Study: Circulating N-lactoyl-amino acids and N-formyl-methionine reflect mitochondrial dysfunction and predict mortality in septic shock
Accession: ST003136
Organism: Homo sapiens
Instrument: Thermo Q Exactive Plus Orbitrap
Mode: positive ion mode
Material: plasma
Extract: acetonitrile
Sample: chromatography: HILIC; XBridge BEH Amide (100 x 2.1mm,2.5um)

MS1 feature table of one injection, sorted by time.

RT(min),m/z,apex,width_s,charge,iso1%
5.43,281.090,8.2e4,6,-,-
5.43,146.118,7.2e4,5,-,-
5.45,184.074,7.5e5,6,-,-
5.45,176.869,6.4e5,14,-,-
5.45,332.817,4.5e5,15,-,-
5.45,768.715,2.9e5,6,-,-
5.45,632.759,2.7e5,7,-,-
5.45,534.786,1.4e5,14,-,-
5.45,476.763,1.2e5,16,-,-
5.45,650.785,1.2e5,6,-,-
5.45,193.998,9.2e4,6,-,-
5.45,276.908,9.1e4,7,-,-
5.47,374.809,1.0e6,14,1,9
5.47,122.925,9.5e5,14,-,-
5.47,318.879,8.8e5,9,-,-
5.47,472.785,8.2e5,14,-,-
5.47,584.815,7.2e5,7,-,-
5.47,630.782,6.9e5,8,1,12
5.47,112.896,6.4e5,14,-,-
5.47,512.874,6.3e5,7,-,-
5.47,668.737,6.0e5,6,-,-
5.47,220.902,5.4e5,12,-,-
5.47,532.806,5.2e5,13,-,-
5.47,716.747,5.0e5,5,1,42
5.47,294.880,4.9e5,12,-,-
5.47,670.737,4.8e5,6,-,-
5.47,804.671,4.7e5,6,-,-
5.47,376.825,4.6e5,8,-,-
5.47,474.784,4.5e5,13,-,-
5.47,608.717,4.1e5,8,-,-
5.47,766.713,4.1e5,7,-,-
5.47,638.739,4.0e5,3,-,-
5.47,617.771,3.9e5,5,-,-
5.47,736.715,3.8e5,5,-,-
5.47,618.770,3.7e5,6,-,-
5.47,244.948,3.6e5,11,-,-
5.47,214.084,3.6e5,6,-,-
5.47,922.755,3.5e5,6,-,-
5.47,610.850,3.4e5,6,-,-
5.47,432.851,3.3e5,12,-,-
5.47,786.700,3.1e5,5,-,-
5.47,588.750,3.1e5,5,-,-
5.47,570.762,3.0e5,13,-,-
5.47,904.646,2.9e5,6,-,-
5.47,835.686,2.7e5,5,-,-
5.47,735.716,2.5e5,6,-,-
5.47,687.725,2.5e5,7,-,-
5.47,416.855,2.4e5,7,-,-
5.47,785.702,2.3e5,5,-,-
5.47,706.695,2.3e5,7,-,-
5.47,572.780,2.3e5,9,-,-
5.47,572.761,2.3e5,7,-,-
5.47,637.738,2.2e5,7,-,-
5.47,688.722,2.2e5,7,-,-
5.47,510.741,2.2e5,6,-,-
5.47,514.833,2.1e5,7,-,-
5.47,619.766,1.8e5,6,-,-
5.47,114.893,1.8e5,13,-,-
5.47,308.850,1.7e5,7,-,-
5.47,454.832,1.7e5,8,-,-
5.47,612.809,1.7e5,6,-,-
5.47,883.680,1.6e5,5,-,-
5.47,833.693,1.6e5,5,-,-
5.47,612.850,1.6e5,5,-,-
5.47,490.834,1.6e5,3,-,-
5.47,708.828,1.5e5,5,-,-
5.47,124.923,1.4e5,14,-,-
5.47,756.680,1.4e5,5,-,-
5.47,86.909,1.4e5,15,-,-
5.47,634.761,1.3e5,5,-,-
5.47,552.809,1.3e5,10,-,-
5.47,276.868,1.3e5,12,-,-
5.47,770.693,1.3e5,9,-,-
5.47,168.949,1.2e5,9,-,-
5.47,534.823,1.1e5,6,-,-
5.47,314.845,1.0e5,7,-,-
5.47,632.802,1.0e5,9,-,-
5.47,182.888,9.6e4,7,-,-
5.47,278.849,9.5e4,10,-,-
5.49,434.867,1.0e6,8,-,-
5.49,822.779,1.0e6,6,-,-
5.49,862.714,9.4e5,6,1,29
5.49,414.897,9.0e5,8,-,-
5.49,630.822,8.6e5,6,1,15
5.49,824.778,6.8e5,6,-,-
5.49,960.691,6.7e5,6,1,29
5.49,194.905,6.4e5,12,-,-
5.49,388.860,5.1e5,12,-,-
5.49,121.923,5.1e5,12,-,-
5.49,586.813,4.5e5,6,-,-
5.49,428.796,4.2e5,14,-,-
5.49,920.756,4.1e5,6,-,-
5.49,728.802,3.5e5,8,-,-
5.49,320.877,2.8e5,10,-,-
5.49,806.669,2.6e5,5,-,-
5.49,534.805,2.6e5,12,-,-
5.49,826.776,2.5e5,3,-,-
5.49,356.855,2.5e5,14,-,-
5.49,624.749,2.3e5,8,-,-
5.49,514.872,2.3e5,7,-,-
5.49,526.772,2.2e5,8,-,-
5.49,94.933,2.2e5,15,-,-
5.49,416.895,2.1e5,10,-,-
5.49,236.903,2.1e5,10,-,-
5.49,902.649,2.1e5,6,1,67
5.49,610.716,1.7e5,10,-,-
5.49,83.222,1.7e5,9,-,-
5.49,670.759,1.6e5,9,-,-
5.49,722.726,1.6e5,10,-,-
5.49,572.741,1.6e5,14,-,-
5.49,315.879,1.4e5,12,-,-
5.49,697.783,1.3e5,5,-,-
5.49,136.070,1.1e5,13,-,-
5.49,123.920,7.8e4,14,-,-
5.51,77.927,5.6e5,9,-,-
5.51,265.035,4.3e5,6,-,-
5.51,474.802,2.9e5,10,-,-
5.51,84.911,2.9e5,15,-,-
5.51,363.012,2.4e5,5,-,-
5.51,109.917,2.4e5,13,-,-
5.51,390.858,2.3e5,7,-,-
5.51,79.990,2.2e5,15,-,-
5.51,695.784,1.6e5,9,-,-
5.51,434.829,1.5e5,14,-,-
5.51,434.849,1.4e5,10,-,-
5.51,121.916,1.2e5,10,-,-
5.51,178.865,1.1e5,14,-,-
5.51,136.072,1.1e5,9,-,-
5.51,79.925,8.3e4,14,-,-
5.52,592.921,1.1e6,5,-,-
5.52,687.888,1.0e6,5,-,-
5.52,138.919,1.0e6,16,-,-
5.52,589.911,9.4e5,5,-,-
5.52,494.944,8.9e5,5,-,-
5.52,319.910,8.6e5,6,-,-
5.52,491.934,7.9e5,5,-,-
5.52,559.873,6.9e5,5,-,-
5.52,132.066,6.2e5,7,-,-
5.52,657.852,6.0e5,5,-,-
5.52,401.856,5.9e5,5,-,-
5.52,689.888,5.8e5,5,-,-
5.52,395.955,5.7e5,5,-,-
5.52,756.838,5.3e5,5,-,-
5.52,692.899,5.3e5,5,-,-
5.52,324.918,5.2e5,6,-,-
5.52,406.864,4.2e5,5,-,-
5.52,368.926,3.8e5,6,-,-
5.52,461.895,3.7e5,6,-,-
5.52,660.838,3.6e5,6,-,-
5.52,698.797,3.5e5,6,-,-
5.52,172.973,3.5e5,5,-,-
5.52,562.864,3.4e5,5,-,-
5.52,332.911,3.3e5,12,-,-
5.52,207.978,3.0e5,6,-,-
5.52,499.832,3.0e5,5,-,-
5.52,518.874,2.9e5,5,-,-
5.52,321.908,2.7e5,5,-,-
5.52,758.838,2.7e5,5,-,-
5.52,420.897,2.6e5,7,-,-
5.52,362.855,2.4e5,6,-,-
5.52,600.819,2.4e5,5,-,-
5.52,854.816,2.3e5,5,-,-
5.52,559.853,2.2e5,3,-,-
5.52,753.828,2.1e5,5,-,-
5.52,176.886,1.9e5,15,-,-
5.52,504.821,1.7e5,5,-,-
5.52,345.947,9.7e4,6,-,-
5.52,119.923,9.3e4,10,-,-
5.52,176.955,8.4e4,14,-,-
5.52,476.781,8.0e4,10,-,-
5.54,398.965,6.2e5,5,-,-
5.54,300.988,5.7e5,5,-,-
5.54,297.978,5.3e5,5,-,-
5.54,502.843,5.3e5,6,-,-
5.54,221.933,5.3e5,6,-,-
5.54,306.889,5.2e5,5,-,-
5.54,292.970,5.1e5,5,-,-
5.54,366.911,5.0e5,6,-,-
5.54,136.949,4.4e5,12,-,-
5.54,390.947,4.3e5,5,-,-
5.54,594.920,3.6e5,5,-,-
5.54,176.882,3.4e5,15,-,-
5.54,226.941,2.7e5,5,-,-
5.54,504.841,2.4e5,5,-,-
5.54,464.887,2.3e5,5,-,-
5.54,662.816,2.2e5,5,-,-
5.54,348.957,2.1e5,5,-,-
5.54,363.901,2.0e5,5,-,-
5.54,138.934,1.9e5,6,-,-
5.54,270.950,1.8e5,5,-,-
5.54,153.003,1.8e5,5,-,-
5.54,406.845,1.7e5,6,-,-
5.54,308.887,1.6e5,6,-,-
5.54,466.904,1.4e5,5,-,-
5.54,564.842,1.3e5,6,-,-
5.54,176.849,8.6e4,13,-,-
5.56,213.005,9.0e5,5,-,-
5.56,308.984,8.9e5,5,-,-
5.56,338.002,7.2e5,5,-,-
5.56,403.942,6.3e5,5,-,-
5.56,245.944,3.1e5,5,-,-
5.56,136.930,2.5e5,12,-,-
5.56,98.926,2.3e5,15,-,-
5.56,176.889,1.3e5,13,-,-
5.56,180.878,1.1e5,15,-,-
5.56,133.074,1.0e5,5,-,-
5.56,263.955,8.2e4,5,-,-
5.58,343.981,9.0e5,5,-,-
5.58,175.050,7.8e5,5,-,-
5.58,155.041,6.5e5,5,-,-
5.58,336.853,3.4e5,14,-,-
5.58,441.958,3.0e5,3,-,-
5.60,405.079,4.4e5,5,-,-
5.60,474.765,2.4e5,7,-,-
5.60,414.762,1.5e5,17,-,-
5.60,330.139,1.2e5,5,-,-
5.62,208.119,1.0e6,8,-,-
5.62,276.832,1.0e6,8,-,-
5.62,232.842,9.4e5,9,-,-
5.62,316.785,4.6e5,8,-,-
5.62,412.764,3.7e5,8,-,-
5.62,210.122,3.6e5,5,-,-
5.62,203.139,3.4e5,6,-,-
5.62,278.830,2.8e5,9,-,-
5.62,234.840,2.7e5,8,-,-
5.64,314.787,1.0e6,8,-,-
5.64,376.788,7.0e5,7,-,-
5.64,379.286,6.3e5,5,-,-
5.64,476.744,3.6e5,6,-,-
5.64,178.951,3.6e5,6,-,-
5.64,414.744,3.1e5,6,-,-
5.64,118.061,3.1e5,5,-,-
5.64,378.786,2.7e5,8,-,-
5.64,638.700,2.2e5,5,-,-
5.64,576.700,2.2e5,5,-,-
5.64,370.754,1.9e5,6,-,-
5.64,338.832,1.9e5,10,-,-
5.64,676.654,1.5e5,5,-,-
5.64,288.075,1.4e5,5,-,-
5.64,514.700,1.3e5,5,-,-
5.64,116.107,1.3e5,8,-,-
5.64,416.742,1.2e5,5,-,-
5.64,194.117,1.1e5,6,-,-
5.64,438.788,9.1e4,5,-,-
5.66,246.237,1.1e6,5,-,-
5.66,170.092,1.1e6,11,-,-
5.66,195.977,9.2e5,5,-,-
5.66,163.110,8.0e5,5,-,-
5.66,111.148,7.8e5,5,-,-
5.66,370.230,6.8e5,5,-,-
5.66,103.039,5.1e5,5,-,-
5.66,323.218,4.6e5,5,-,-
5.66,118.086,3.3e5,6,-,-
5.66,175.108,2.9e5,5,-,-
5.66,99.055,1.1e5,6,-,-
5.68,102.055,1.1e6,6,-,-
5.68,74.060,5.9e5,8,-,-
5.68,355.012,5.2e5,4,-,-
5.68,229.155,3.6e5,6,-,-
5.68,144.102,3.2e5,6,-,-
5.68,124.087,2.6e5,6,-,-
5.68,241.154,1.6e5,5,-,-
5.68,144.066,8.7e4,7,-,-
5.70,274.910,7.8e5,5,-,-
5.70,220.941,7.1e5,5,-,-
5.70,339.038,6.6e5,3,-,-
5.70,103.095,5.6e5,10,-,-
5.72,546.955,1.1e6,8,-,-
5.72,472.940,1.1e6,6,-,-
5.72,291.127,1.1e6,6,-,-
5.72,718.948,8.9e5,6,-,-
5.72,122.964,8.1e5,6,-,-
5.72,357.157,6.7e5,5,-,-
5.72,282.071,6.2e5,6,-,-
5.72,328.035,5.8e5,7,-,-
5.72,337.036,5.6e5,5,-,-
5.72,170.058,5.1e5,3,-,-
5.72,246.033,4.7e5,6,-,-
5.72,361.020,3.7e5,9,-,-
5.72,430.104,3.6e5,9,-,-
5.72,532.960,3.3e5,7,-,-
5.72,294.235,2.6e5,5,-,-
5.74,134.019,7.9e5,8,-,-
5.74,628.959,7.7e5,9,-,-
5.74,193.113,6.8e5,5,-,-
5.74,165.100,6.1e5,7,-,-
5.74,792.965,5.4e5,6,-,-
5.74,186.966,3.3e5,28,-,-
5.74,288.079,3.1e5,7,-,-
5.74,135.003,2.9e5,14,-,-
5.76,696.031,1.1e6,5,-,-
5.76,555.986,1.0e6,6,-,-
5.76,104.987,9.8e5,9,-,-
5.76,336.986,9.2e5,20,-,-
5.76,657.980,8.8e5,8,-,-
5.76,225.158,8.4e5,5,-,-
5.76,418.989,8.4e5,21,-,-
5.76,535.497,7.9e5,5,-,-
5.76,527.991,7.7e5,11,-,-
5.76,301.036,7.4e5,9,-,-
5.76,186.984,7.3e5,16,-,-
5.76,473.983,7.0e5,6,-,-
5.76,637.989,6.9e5,5,-,-
5.76,778.034,6.8e5,5,-,-
5.76,78.046,6.8e5,6,-,-
5.76,612.021,6.6e5,5,-,-
5.76,658.502,6.3e5,5,-,-
5.76,301.990,6.3e5,6,-,-
5.76,104.985,5.9e5,13,-,-
5.76,588.479,5.9e5,5,-,-
5.76,202.006,5.9e5,5,-,-
5.76,307.971,5.7e5,5,-,-
5.76,104.980,5.6e5,8,-,-
5.76,241.998,5.2e5,5,-,-
5.76,439.160,5.2e5,6,-,-
5.76,739.982,5.2e5,7,-,-
5.76,640.938,4.8e5,7,-,-
5.76,547.477,4.7e5,3,-,-
5.76,858.992,4.5e5,11,-,-
5.76,884.522,4.5e5,7,-,-
5.76,711.483,4.4e5,5,-,-
5.76,142.045,4.1e5,6,-,-
5.76,137.984,4.1e5,5,-,-
5.76,670.483,3.8e5,6,-,-
5.76,874.968,3.8e5,8,-,-
5.76,298.025,3.7e5,9,-,-
5.76,370.083,3.3e5,7,-,-
5.76,956.970,3.2e5,15,-,-
5.76,383.038,3.0e5,7,-,-
5.76,940.995,2.7e5,5,-,-
5.76,108.249,2.5e5,31,-,-
5.76,410.039,2.4e5,6,-,-
5.78,937.004,1.1e6,8,-,-
5.78,576.499,1.1e6,5,-,-
5.78,84.081,1.0e6,9,-,-
5.78,75.444,1.0e6,6,-,-
5.78,698.981,7.3e5,7,-,-
5.78,704.980,6.6e5,9,-,-
5.78,500.992,6.6e5,33,-,-
5.78,617.500,5.6e5,5,-,-
5.78,679.515,5.5e5,10,-,-
5.78,920.464,5.0e5,10,-,-
5.78,694.025,4.2e5,5,-,-
5.78,87.218,3.1e5,7,-,-
5.80,896.003,1.1e6,13,2,54
5.80,855.502,6.4e5,11,2,52
5.80,534.975,6.1e5,9,2,37
5.80,105.004,4.9e5,7,-,-
5.80,582.994,3.8e5,32,-,-
5.80,187.083,3.3e5,29,-,-
5.80,556.008,3.1e5,7,-,-
5.80,563.432,2.6e5,7,-,-
5.80,576.477,2.2e5,15,-,-
5.81,351.024,9.5e5,33,-,-
5.81,867.483,8.7e5,11,-,-
5.81,978.005,7.7e5,11,-,-
5.81,433.036,7.0e5,33,-,-
5.81,884.022,7.0e5,8,-,-
5.81,128.947,6.8e5,24,-,-
5.81,172.980,6.5e5,34,-,-
5.81,949.485,6.2e5,10,-,-
5.81,84.556,6.1e5,11,-,-
5.81,925.523,5.9e5,7,-,-
5.81,989.985,5.4e5,13,-,-
5.81,269.050,4.8e5,9,-,-
5.81,93.667,3.9e5,11,-,-
5.81,255.986,3.3e5,16,-,-
5.81,187.024,3.2e5,22,-,-
5.81,966.525,2.9e5,5,-,-
5.81,354.009,2.9e5,32,-,-
5.81,271.420,2.8e5,6,-,-
5.81,87.749,2.7e5,31,-,-
5.81,745.623,2.4e5,32,-,-
5.81,810.005,2.2e5,6,-,-
5.81,75.556,1.9e5,6,-,-
5.83,802.020,1.1e6,13,-,-
5.83,773.499,9.8e5,10,-,-
5.83,785.479,9.4e5,14,-,-
5.83,268.975,8.3e5,31,-,-
5.83,187.007,7.6e5,34,-,-
5.83,432.974,7.4e5,11,-,-
5.83,761.518,6.9e5,9,-,-
5.83,486.488,6.6e5,17,-,-
5.83,78.107,5.2e5,9,-,-
5.83,937.504,4.0e5,11,-,-
5.83,244.954,3.8e5,31,-,-
5.83,617.480,3.1e5,9,-,-
5.83,978.505,2.3e5,11,-,-
5.85,128.949,7.6e5,20,-,-
5.85,333.139,4.9e5,5,-,-
5.85,744.978,4.1e5,10,-,-
5.85,210.017,2.3e5,5,-,-
5.85,96.329,2.1e5,5,-,-
5.85,72.220,2.1e5,7,-,-
5.87,251.137,9.7e5,6,-,-
5.87,580.973,8.2e5,9,-,-
5.87,908.483,5.5e5,17,-,-
5.87,186.909,3.9e5,36,-,-
5.87,517.935,2.1e5,6,-,-
5.87,829.005,1.8e5,11,-,-
